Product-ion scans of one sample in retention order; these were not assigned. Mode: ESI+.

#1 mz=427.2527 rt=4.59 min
      m/z (Th)  abundance [%]
=============================
       88.1164              4
      147.1157              3
      148.1192              3
      149.0228            100
      167.0319              9
      214.9799              4
      223.0531              3
      228.9978              8
      231.0072              3
      275.1650             11
      279.1158              3
      293.1754             15
      337.1849              4
      361.0972              8
      361.1873              3
      410.2836              3
      410.4187              3
      419.1640             68
      419.2355              4
      419.3156             72
      419.3720              6
      427.2509             47

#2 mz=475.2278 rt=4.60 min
      m/z (Th)  abundance [%]
=============================
      147.0188              3
      147.1146              2
      165.0301              3
      229.0043              5
      335.1795              2
      361.0961              4
      417.1576            100
      418.1621              8
      419.1652             35
      427.2513              4
      475.2270             21

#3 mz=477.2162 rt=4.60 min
      m/z (Th)  abundance [%]
=============================
      213.1618              3
      215.1415              7
      223.0503              9
      243.1730              2
      271.2047             12
      279.1136             18
      305.0334              9
      335.1754             36
      361.0959             24
      417.1579            100
      418.1664              5
      419.1636             18
      475.2282              9

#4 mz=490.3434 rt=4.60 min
      m/z (Th)  abundance [%]
=============================
      147.1148              3
      159.0811              3
      213.1623              3
      215.1427             10
      223.0514             15
      241.0642              4
      243.1734              4
      249.0664              3
      271.2056             16
      279.1146             23
      305.0350             14
      305.1317              7
      335.1783             46
      361.0943             37
      361.1928             34
      417.1587            100
      417.2569             26
      419.1655              9
      473.3174             67
      475.2219              6
      477.2171              3
      490.3446              6

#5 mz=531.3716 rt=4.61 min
      m/z (Th)  abundance [%]
=============================
       59.0633              8
      215.1405              3
      223.0520              7
      243.1699              2
      249.0658              8
      271.2066              8
      279.1159             12
      305.0369             11
      305.1289             18
      335.1773             25
      361.0990             21
      361.1924             58
      417.1591             59
      417.2557             34
      418.1626              2
      419.1620              6
      421.1640              2
      473.3148            100
      475.2293              7
      477.3704              2
      477.3885              2
      490.3417              6

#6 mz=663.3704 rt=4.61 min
      m/z (Th)  abundance [%]
=============================
       59.0626              4
      215.1435              6
      223.0516              7
      249.0642              7
      271.2077              8
      279.1152             14
      305.0403             12
      305.1324             20
      335.1731             22
      361.0995             22
      361.1930             62
      417.1598             67
      417.2549             41
      419.1595             11
      435.1822              3
      473.3190            100
      477.2313              4
      490.3376              8
      531.3741             35
      531.4385              3
      621.2928              7
      663.3677             19

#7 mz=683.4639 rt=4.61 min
      m/z (Th)  abundance [%]
=============================
       59.0633              4
      279.1161              3
      305.1303              6
      335.1755              9
      361.0975              6
      361.1902             16
      417.1593             19
      417.2555             14
      473.3146             28
      477.2088              4
      509.1806              4
      510.1877              7
      511.1861              7
      531.3744             10
      566.2520              4
      567.2577             12
      621.3185              5
      622.3074             18
      623.3126            100
      663.3665              9
      663.5474              3
      683.4697             15

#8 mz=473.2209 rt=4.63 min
      m/z (Th)  abundance [%]
=============================
      147.0204              9
      147.1172              4
      165.0304              7
      210.9914              3
      229.0024              4
      305.0335              4
      340.3585             11
      361.0962              9
      361.1915              4
      417.1599            100
      417.2556              2
      473.2223             46

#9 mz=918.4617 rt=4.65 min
      m/z (Th)  abundance [%]
=============================
      223.9720              4
      361.2755             11
      385.2735             13
      503.1871             39
      521.1929              2
      621.3106              7
      622.3153             15
      623.3176             16
      638.3389              2
      639.3417              5
      640.3450              7
      695.4084              3
      695.5026             40
      733.4539              2
      750.5021             38
      825.5051              3
      831.4321             18
      843.5181              3
      860.4631              2
      860.5505              5
      860.6494              2
      918.4670            100

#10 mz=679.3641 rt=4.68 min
      m/z (Th)  abundance [%]
=============================
       59.0630             11
      205.0402              1
      213.1648              1
      215.1431              1
      223.0515              3
      241.0623              1
      243.1754              1
      271.2056              3
      279.1145              4
      297.1252              1
      321.0294              1
      335.1775              2
      377.0927              1
      397.0615              3
      433.1557              2
      453.1232             10
      509.1864             18
      565.2489              6
      621.3117             13
      677.1927              2
      679.3629            100

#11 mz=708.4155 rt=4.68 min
      m/z (Th)  abundance [%]
=============================
       88.1130             16
      579.5366              3
      621.3154              1
      679.3653             16
      694.4025              7
      706.1555              1
      708.4147            100

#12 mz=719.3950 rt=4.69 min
      m/z (Th)  abundance [%]
=============================
      622.3156              3
      679.3622              3
      708.4149            100
      710.4200             74
      719.4009              5

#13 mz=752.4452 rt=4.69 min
      m/z (Th)  abundance [%]
=============================
      132.1133              2
      132.1380             52
      679.3600              3
      708.4150            100
      710.4176             79
      719.2767             23
      719.4059              4
      737.2824              4
      752.4406             25

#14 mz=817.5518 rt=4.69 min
      m/z (Th)  abundance [%]
=============================
      132.1379             17
      217.1601              3
      219.1747              4
      235.1683              4
      621.3207              3
      622.3214              3
      708.4138            100
      710.4201             63
      719.2809             22
      719.3954              6
      737.2899              6
      752.4446             38
      817.5429             20

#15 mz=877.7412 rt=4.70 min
      m/z (Th)  abundance [%]
=============================
      197.1264              3
      217.1597              9
      219.1745              9
      235.1704              8
      614.3198              2
      621.3065              5
      622.3129              5
      670.4012              3
      693.4911              6
      693.5186              3
      708.4182            100
      710.4228             66
      719.2842             26
      719.3902              4
      737.2841              3
      737.3041              3
      752.4396             32
      752.5554              4
      771.5223              2
      779.3664              2
      817.5479             49
      817.6564              3

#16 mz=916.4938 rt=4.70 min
      m/z (Th)  abundance [%]
=============================
      509.1858              6
      565.2441              9
      621.3107            100
      638.3361             51
      708.4173             13
      710.4225              8
      719.2810              3
      752.4429              5
      817.5468              7
      916.4986              8

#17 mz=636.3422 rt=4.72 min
      m/z (Th)  abundance [%]
=============================
      147.1168              3
      159.0796              4
      175.0160              3
      205.0412              4
      213.1647              3
      215.1428             10
      223.0526             43
      241.0634             10
      243.1743              4
      244.9981              4
      271.2061             18
      279.1152             33
      297.1270              8
      321.0299              6
      335.1787              8
      377.0937              7
      397.0608             23
      433.1554             27
      453.1240             72
      509.1870            100
      565.2491             11
      621.3126             74

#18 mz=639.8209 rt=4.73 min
      m/z (Th)  abundance [%]
=============================
      223.0523              6
      224.0556              4
      271.2063              3
      272.2097              4
      279.1155              5
      280.1186              5
      335.1777              5
      336.1817              6
      337.1845              2
      453.1237              5
      454.1271             10
      455.1294              4
      509.1859             12
      510.1888             36
      511.1921             20
      565.2486              4
      566.2518             27
      567.2550             20
      621.3147              4
      622.3138             94
      623.3174            100

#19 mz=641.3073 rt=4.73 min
      m/z (Th)  abundance [%]
=============================
      336.1813              2
      454.1260              3
      455.1290              4
      456.1318              3
      510.1890              6
      511.1920             12
      512.1952             13
      566.2529              2
      567.2551              6
      568.2573             13
      622.3169              5
      623.3184              9
      624.3196            100

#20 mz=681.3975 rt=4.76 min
      m/z (Th)  abundance [%]
=============================
       59.0631              3
      223.0514              3
      271.2065              4
      279.1153              5
      335.1776              8
      453.1243              8
      509.1863             34
      565.2493             30
      621.3109            100
      622.3180              4

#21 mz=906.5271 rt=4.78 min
      m/z (Th)  abundance [%]
=============================
      385.2767              2
      695.5051             84
      721.5198             70
      880.5191              3
      894.5300             52
      906.5256            100

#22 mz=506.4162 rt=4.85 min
      m/z (Th)  abundance [%]
=============================
       88.1131             83
      116.1424              2
      377.1892              3
      433.2512              3
      446.3688              4
      471.2896              3
      471.3779              2
      489.3241              3
      489.3431              5
      506.4194            100

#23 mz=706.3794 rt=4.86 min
      m/z (Th)  abundance [%]
=============================
       86.0708             14
       86.1002              2
       88.1113              4
      184.0728             18
      211.1442              2
      331.1945              2
      377.1795              3
      447.1255              2
      488.3955              2
      489.2377              3
      489.3028              6
      489.3430              3
      506.2018              5
      506.2750              6
      506.3222              5
      506.3447              7
      506.3718             16
      506.4220            100
      671.3937              2
      689.4744              3
      689.4960              4
      704.1353              2

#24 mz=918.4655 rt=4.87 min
      m/z (Th)  abundance [%]
=============================
      205.0842              1
      223.9714              2
      279.1603              3
      280.1630              2
      503.1834             41
      506.4188              4
      521.1987              1
      566.2524              1
      567.2579              1
      621.3094              5
      622.3156             14
      623.3168             17
      638.3363              2
      639.3398              6
      640.3449              6
      706.3915             16
      706.5251              8
      706.6047              1
      733.4631              1
      831.4284             15
      918.4669            100

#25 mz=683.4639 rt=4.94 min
      m/z (Th)  abundance [%]
=============================
       59.0628              9
      325.3112              7
      385.2981              3
      419.3199              2
      458.4200             72
      505.3484              2
      567.2539              2
      607.3957              2
      610.2776              2
      622.3224              2
      623.3164              9
      625.4109             48
      642.4380             27
      642.5374              3
      666.3434              2
      683.4635            100

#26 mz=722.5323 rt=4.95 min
      m/z (Th)  abundance [%]
=============================
      102.1280             12
      184.0731             24
      458.4198             17
      610.2834              2
      621.3142             10
      623.3196              8
      625.4147             17
      642.4429              8
      683.3577              3
      683.3843              2
      683.4645             94
      683.5872              3
      722.5316            100

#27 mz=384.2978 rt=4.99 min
      m/z (Th)  abundance [%]
=============================
      284.2948              9
      302.1433              3
      337.2222              3
      354.3744            100
      367.2705             13

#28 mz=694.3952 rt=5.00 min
      m/z (Th)  abundance [%]
=============================
       59.0634              2
       74.0982              4
      253.2550              2
      284.2934              3
      302.1432              4
      337.2237              2
      354.3742             46
      367.2683             20
      367.3555              2
      384.2937              4
      384.3335             22
      407.2561              2
      579.5359            100
      694.3976             58

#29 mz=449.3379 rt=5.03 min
      m/z (Th)  abundance [%]
=============================
       59.0624             66
      301.1409             21
      366.2627              4
      366.3725              3
      395.2592              2
      412.2969              3
      413.2671            100
      449.3361             30

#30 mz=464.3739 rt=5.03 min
      m/z (Th)  abundance [%]
=============================
       74.0976              7
      301.1412             18
      366.2576              3
      366.3699              3
      413.2633            100
      449.3372             39
      464.3766              5

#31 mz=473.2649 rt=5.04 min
      m/z (Th)  abundance [%]
=============================
       59.0625             12
      301.1393             17
      366.2680              3
      395.2844              2
      396.2676              3
      412.2848              4
      412.4070              2
      413.2659            100
      449.3390             49
      449.3947              3
      449.4198              3
      464.2516              2
      464.3128              4
      464.3611              2
      464.3968              6
      473.2672             11

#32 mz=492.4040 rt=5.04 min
      m/z (Th)  abundance [%]
=============================
       59.0625             21
      102.1280             42
      301.1417             12
      307.1073              3
      361.1562              7
      363.1685              5
      395.3872              8
      413.2690            100
      418.1711              8
      419.2354              4
      449.3425             44
      464.3647              4
      464.3936              6
      473.2598             23
      473.3293              5
      473.3702              7
      473.4352             10
      475.2917              7
      478.2799              4
      478.3825             50
      478.4078             13
      492.4104             17

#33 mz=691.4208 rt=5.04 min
      m/z (Th)  abundance [%]
=============================
      301.1410             26
      363.1738              4
      411.9474              2
      413.2665            100
      419.2373              5
      449.3315              5
      449.3472              7
      464.3781              3
      473.2674              9
      475.2995              5
      478.3857             30
      492.3014              2
      492.3928             10
      492.4265              2

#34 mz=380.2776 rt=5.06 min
      m/z (Th)  abundance [%]
=============================
       60.0822              4
      102.1271            100
      123.0800              4
      149.0224             80
      150.0260             27
      151.0288             29
      195.1223              5
      205.0853              5
      206.0854              5
      207.0902             12
      219.0548              3
      251.0492              4
      251.0697              5
      279.0917              4
      279.1555              4
      281.1693             14
      303.3091              8
      321.3094              4
      338.1959              6
      338.2188             22
      338.3395             45
      338.3559              8

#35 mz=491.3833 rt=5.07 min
      m/z (Th)  abundance [%]
=============================
       59.0621             36
      149.0227            100
      167.0340              8
      275.1700              6
      279.1584              6
      289.1803              5
      293.1703              5
      307.2005              2
      391.2835             40
      416.2187              6
      433.2503              2
      433.3354             55
      433.3835              3
      489.8350              2
      491.3826             19

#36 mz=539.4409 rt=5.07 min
      m/z (Th)  abundance [%]
=============================
       59.0615              8
      149.0224             89
      149.0958             11
      167.0315             13
      189.0931              6
      191.1073             21
      206.1221              7
      208.1324             12
      234.1163              7
      252.1224             28
      275.1631              8
      279.1599             18
      289.1757              8
      293.1796              6
      357.3029              8
      362.1757              8
      391.2848             68
      416.2401              6
      433.3317            100
      491.3904             68
      522.4074             46
      522.4318             27

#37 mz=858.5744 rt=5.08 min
      m/z (Th)  abundance [%]
=============================
       59.0629              5
      184.0727              3
      433.3331              1
      522.4164              1
      597.4858              5
      604.3413              1
      645.4765              1
      671.3766              1
      673.5179             34
      675.4284              1
      675.5436             33
      786.5146              3
      786.5544              1
      786.6074              1
      822.5101             24
      858.5633            100

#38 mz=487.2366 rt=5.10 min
      m/z (Th)  abundance [%]
=============================
      147.0207              6
      147.1189              2
      165.0298              5
      229.0015              2
      340.2542              3
      340.3572            100
      361.1058              4
      371.2748              2
      371.3167              2
      417.1603             27
      487.2423             13

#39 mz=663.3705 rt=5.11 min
      m/z (Th)  abundance [%]
=============================
       59.0623             10
      223.0506              5
      280.1161              5
      301.1420             47
      335.1824              5
      340.3573             38
      417.1571             24
      437.1204              4
      454.1289              7
      487.2393             11
      493.1884             16
      509.1843              7
      510.1824             21
      549.2508             14
      566.2536             20
      579.2893              8
      579.5248              5
      605.3156             49
      605.4250             21
      622.3168            100
      622.4438             12
      663.3745             26

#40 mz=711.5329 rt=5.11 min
      m/z (Th)  abundance [%]
=============================
      184.0728             50
      185.0773              6
      678.5092             98
      702.5596            100

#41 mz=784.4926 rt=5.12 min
      m/z (Th)  abundance [%]
=============================
      184.0733             23
      185.0782              3
      599.5046              5
      605.3087              3
      622.3209              3
      643.4742             17
      678.5081             85
      693.4956              2
      702.5560            100
      711.4146              2
      711.5162             67
      784.4952             29

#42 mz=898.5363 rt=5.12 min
      m/z (Th)  abundance [%]
=============================
      184.0732             23
      876.5582            100
      898.5347             11

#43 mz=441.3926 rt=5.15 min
      m/z (Th)  abundance [%]
=============================
       59.0634              2
      149.0197              3
      159.0613              3
      175.1358              3
      313.1443              3
      313.1645              2
      335.2039              3
      352.2248              6
      352.2422              4
      352.3565            100
      353.1882              3
      353.2567              2
      353.3589             38
      396.1800              3
      396.2188              4
      396.2634             13
      396.2879              3
      396.4083              6
      423.3838              4

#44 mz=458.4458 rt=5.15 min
      m/z (Th)  abundance [%]
=============================
      129.0544              4
      156.1369             29
      174.1481            100
      325.3100             71
      352.2307              5
      352.3566             65
      353.3596             29
      396.2590              7
      423.3832             12
      440.4017              5
      441.3049             14
      441.3919             21

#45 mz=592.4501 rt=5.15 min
      m/z (Th)  abundance [%]
=============================
      156.1378              3
      174.1483             12
      325.3102             17
      352.3599              5
      353.3616              2
      441.3951              2
      458.4210            100
      592.4506             98

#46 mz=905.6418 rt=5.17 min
      m/z (Th)  abundance [%]
=============================
      623.5037            100
      852.5572             81
      883.5355             14
      900.5579             21

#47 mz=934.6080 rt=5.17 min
      m/z (Th)  abundance [%]
=============================
      184.0738              6
      527.3004              4
      623.5049            100
      637.2976              3
      693.3718              5
      720.4992              2
      731.4207              3
      749.4260              8
      805.4946              3
      852.5535             95
      876.5592             44
      883.5367             16
      900.4865              2
      900.5529             16
      900.6129              3
      905.5136             40
      905.6921              2

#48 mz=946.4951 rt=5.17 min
      m/z (Th)  abundance [%]
=============================
      184.0720             10
      415.1743              4
      471.2391              4
      527.2960             10
      531.2155             34
      581.2351              7
      623.5024             82
      637.3015              8
      693.3577             13
      731.4173              4
      749.4210             14
      805.4830              5
      852.5538             82
      859.4487              8
      859.4858              5
      876.5541             80
      883.5320             15
      900.5577             17
      905.5100             34
      934.5469              5
      934.6337            100
      946.4934             80

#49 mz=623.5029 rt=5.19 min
      m/z (Th)  abundance [%]
=============================
       59.0618              7
      131.0867              3
      145.1015              3
      159.1166              3
      173.1300              5
      201.1640              3
      257.2278              3
      293.2451              4
      301.1395             23
      367.3325              7
      383.3310             79
      385.3086              8
      385.3338              6
      385.3500              4
      402.2220              5
      402.2510              4
      402.3417             19
      402.3744              7
      402.4066              4
      511.1921              5
      606.3113              3
      623.5015            100

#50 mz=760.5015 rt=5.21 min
      m/z (Th)  abundance [%]
=============================
      184.0727             73
      185.0748              5
      219.1738              3
      383.3355              3
      575.4991             11
      619.4697             21
      623.3203              2
      623.4991             11
      701.5614              6
      702.4487              9
      702.5635            100
      719.4360              4
      719.4705              6
      719.5626              5
      728.5204             57
      750.4098              4
      750.5635             73
      760.4986             45

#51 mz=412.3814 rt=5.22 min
      m/z (Th)  abundance [%]
=============================
       57.0701              3
       59.0529              9
       59.0652              3
       71.0893              1
       87.0459              5
      117.0879              2
      123.1160              1
      138.1250              2
      156.1370             21
      175.1306              8
      203.1252              6
      230.2509              3
      233.1734              4
      261.1678              1
      297.2780             18
      367.2595              3
      377.3599              1
      393.9983              1
      395.2628             24
      395.3498              2
      395.3882             16
      412.3788            100

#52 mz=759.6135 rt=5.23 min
      m/z (Th)  abundance [%]
=============================
      184.0725              9
      540.4707             25
      664.4648             30
      701.5604             26
      723.5406            100

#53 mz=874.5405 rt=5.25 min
      m/z (Th)  abundance [%]
=============================
      623.5040             99
      649.5135              4
      691.4670              7
      701.5635              7
      723.5403             12
      759.5157              3
      790.5396              5
      808.5130            100
      815.4612              6
      874.5347             73

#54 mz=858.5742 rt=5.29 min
      m/z (Th)  abundance [%]
=============================
       59.0628              7
      184.0727              4
      673.5168              4
      736.5317              1
      822.5027             11
      828.5556             31
      855.8365              1
      858.5733            100

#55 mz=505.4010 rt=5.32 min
      m/z (Th)  abundance [%]
=============================
       59.0624            100
      203.1330              5
      205.1357              3
      216.1472              4
      279.0973              8
      284.3020              7
      331.3299              5
      335.1775              4
      337.2296             20
      349.3388              5
      354.2131              4
      354.2309              5
      354.2531             16
      354.3691             12
      366.2600             48
      366.3439             10
      366.3695             27
      478.2676              4
      478.3839             72
      478.4473              3
      478.4636              3
      505.3961             38

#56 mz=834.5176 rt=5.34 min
      m/z (Th)  abundance [%]
=============================
      217.1587              2
      219.1736             11
      346.1750              2
      564.3401              9
      576.2693              2
      625.5200              3
      632.3325              5
      645.4899              1
      649.5191             71
      669.4886             28
      688.4000              4
      693.4881             24
      782.5114              3
      810.5079             26
      817.5333             37
      834.5230            100

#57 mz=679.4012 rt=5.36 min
      m/z (Th)  abundance [%]
=============================
       59.0622             15
      415.1791              4
      509.1840              3
      621.3442            100
      623.3495             18
      623.5019             23

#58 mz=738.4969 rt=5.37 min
      m/z (Th)  abundance [%]
=============================
      184.0730             34
      597.4808              3
      621.3415              6
      679.3739             15
      689.5613            100
      717.5143              4
      717.5919             23
      738.4963             41

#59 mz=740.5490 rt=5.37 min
      m/z (Th)  abundance [%]
=============================
       88.1126             14
      184.0740             15
      549.4851              4
      597.4811              6
      621.3369              3
      679.3729             10
      689.5572            100
      717.5832             18
      717.6193              4
      738.5024             53
      738.6269              2
      740.5443             86

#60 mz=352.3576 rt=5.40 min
      m/z (Th)  abundance [%]
=============================
       74.0974             10
      149.0228            100
      205.0843              5
      313.1351              2
      313.1553              3
      313.2637              2
      352.3561             62

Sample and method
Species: Mus musculus
Genotype: ABCA1/ABCG1 double knockout, RPE specific (Tyrosinase Cre)
Method: QTOF positive mode
Sex: male
Material: retinal tissue
Time: 1 year old
Title: Metabolomics Workbench ST000681 - GNPS - Retinal tissue knockout to study efflux of cholesterol (AGCA1/G1 double KO - TY and LysM cre)
Keywords: Metabolomics Workbench, ST000681, MS analysis
MassIVE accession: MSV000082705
